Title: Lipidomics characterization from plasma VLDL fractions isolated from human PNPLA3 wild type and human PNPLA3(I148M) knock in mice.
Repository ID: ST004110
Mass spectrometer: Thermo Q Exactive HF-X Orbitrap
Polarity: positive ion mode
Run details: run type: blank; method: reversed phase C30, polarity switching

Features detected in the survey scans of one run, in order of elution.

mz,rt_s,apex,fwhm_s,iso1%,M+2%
512.301,1413,4.3e5,14,-,-
567.492,1413,3.9e5,8,-,-
1000.040,1413,3.8e5,11,-,-
556.442,1413,3.5e5,8,-,-
282.117,1414,5.0e5,16,-,-
205.145,1414,4.9e5,26,-,-
1094.161,1414,4.8e5,21,-,-
496.421,1414,4.6e5,130,-,-
268.102,1414,4.3e5,34,-,-
1006.031,1414,4.0e5,5,-,-
453.467,1414,3.8e5,5,-,-
601.603,1414,3.2e5,10,-,-
895.927,1415,5.0e5,7,-,-
977.000,1415,4.4e5,47,-,-
983.042,1415,4.1e5,37,-,-
417.445,1415,3.5e5,10,-,-
686.700,1415,3.2e5,6,-,-
899.894,1416,4.5e5,10,-,-
910.916,1416,4.2e5,10,-,-
1021.024,1416,3.9e5,11,-,-
731.765,1416,3.8e5,22,-,-
517.256,1416,3.6e5,36,-,-
940.961,1416,3.5e5,4,-,-
680.673,1416,3.3e5,13,-,-
1196.197,1416,3.2e5,12,-,-
972.010,1417,4.6e5,12,-,-
523.490,1417,4.5e5,16,-,-
1211.219,1417,4.4e5,4,-,-
894.921,1417,5.6e5,32,-,-
797.822,1417,4.9e5,15,-,-
1156.154,1417,4.9e5,10,-,-
690.697,1417,4.2e5,6,-,-
540.517,1417,3.6e5,8,-,-
772.675,1418,4.5e5,8,-,-
207.124,1419,3.7e5,7,-,-
672.684,1420,4.9e5,22,-,-
964.962,1420,4.2e5,10,-,-
714.659,1421,3.9e5,11,-,-
624.610,1421,3.4e5,7,-,-
510.405,1422,4.0e5,8,-,-
